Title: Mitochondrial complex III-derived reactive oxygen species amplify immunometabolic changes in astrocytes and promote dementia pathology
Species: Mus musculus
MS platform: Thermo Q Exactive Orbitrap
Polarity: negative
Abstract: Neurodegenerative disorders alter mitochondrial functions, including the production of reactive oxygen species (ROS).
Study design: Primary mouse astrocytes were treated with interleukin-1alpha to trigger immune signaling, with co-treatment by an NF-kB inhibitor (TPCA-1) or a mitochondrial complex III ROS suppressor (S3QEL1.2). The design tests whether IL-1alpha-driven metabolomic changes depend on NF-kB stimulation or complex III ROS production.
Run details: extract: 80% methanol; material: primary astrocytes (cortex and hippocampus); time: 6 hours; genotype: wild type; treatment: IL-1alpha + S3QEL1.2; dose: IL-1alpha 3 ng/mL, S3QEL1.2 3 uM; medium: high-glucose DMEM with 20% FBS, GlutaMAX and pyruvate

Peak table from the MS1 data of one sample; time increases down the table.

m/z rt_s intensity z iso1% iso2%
133.031 479 5.4e4 - - -
282.957 479 4.5e4 - - -
360.071 479 4.4e4 - - -
143.046 479 4.3e4 - - -
352.104 479 4.0e4 - - -
925.706 479 3.8e4 - - -
531.003 479 3.5e4 - - -
545.011 479 3.0e4 - - -
261.046 480 3.5e5 1 15 16
179.056 480 3.1e5 - - -
447.034 480 2.0e5 1 21 -
221.012 480 1.9e5 - - -
263.012 480 1.0e5 - - -
291.057 480 9.8e4 - - -
507.043 480 6.7e4 - - -
253.030 480 5.7e4 - - -
262.955 480 4.6e4 - - -
426.041 480 3.9e4 - - -
283.041 480 3.1e4 - - -
146.966 482 4.2e5 - - -
115.021 482 3.2e5 - - -
146.082 482 3.2e5 - - -
71.014 482 1.1e5 - - -
125.001 482 1.1e5 - - -
211.008 482 7.9e4 - - -
381.005 482 5.8e4 - - -
299.002 482 5.7e4 - - -
395.042 482 4.8e4 - - -
217.012 482 4.3e4 - - -
289.986 482 3.6e4 - - -
155.010 482 3.2e4 - - -
613.006 482 3.2e4 - - -
135.027 482 3.1e4 - - -
313.039 483 1.9e5 1 26 14
162.023 483 1.6e5 1 16 -
146.983 483 9.5e4 - - -
174.002 483 9.3e4 - - -
199.170 483 5.4e4 - - -
126.998 483 4.6e4 - - -
463.009 483 4.4e4 - - -
135.945 483 4.0e4 - - -
204.041 483 3.5e4 - - -
206.991 483 3.3e4 - - -
75.009 484 3.2e5 - - -
116.972 484 2.7e5 - - -
171.015 484 2.3e5 - - -
343.037 484 1.2e5 1 36 29
201.057 484 8.7e4 - - -
529.037 484 8.1e4 - - -
345.015 484 5.4e4 - - -
260.975 484 5.0e4 - - -
340.987 484 5.0e4 - - -
141.067 484 4.3e4 - - -
269.055 484 4.0e4 - - -
427.037 484 3.1e4 - - -
290.983 484 3.1e4 - - -
552.998 484 3.1e4 - - -
198.975 484 3.0e4 - - -
305.023 485 1.9e5 1 7 -
425.040 485 7.9e4 - - -
228.085 485 7.8e4 - - -
91.031 485 7.1e4 - - -
233.078 485 5.7e4 - - -
260.963 485 5.2e4 - - -
141.011 485 4.0e4 - - -
244.026 485 3.9e4 - - -
365.031 487 3.4e5 - - -
89.003 487 1.8e5 - - -
89.030 487 1.1e5 - - -
146.046 487 1.0e5 - - -
387.026 487 7.9e4 - - -
238.981 487 3.8e4 - - -
172.061 487 3.7e4 - - -
176.981 488 1.3e5 - - -
194.906 488 1.0e5 - - -
367.028 488 6.2e4 - - -
296.073 488 4.2e4 - - -
226.083 488 3.6e4 - - -
422.990 488 3.3e4 - - -
260.981 488 3.0e4 - - -
174.077 489 7.5e4 - - -
116.067 489 6.7e4 - - -
95.025 489 5.9e4 - - -
204.970 489 5.1e4 - - -
242.114 489 3.3e4 - - -
155.035 489 2.9e4 - - -
280.978 490 3.2e4 - - -
410.987 490 3.0e4 - - -
201.049 492 1.4e5 - - -
422.089 492 1.2e5 - - -
504.092 492 8.8e4 1 38 -
564.100 492 3.8e4 1 46 -
483.100 492 3.1e4 - - -
174.030 493 1.4e5 - - -
255.132 493 7.6e4 - - -
116.104 493 4.7e4 - - -
125.001 493 4.4e4 - - -
176.027 493 3.5e4 - - -
586.095 493 3.5e4 - - -
316.041 493 3.4e4 - - -
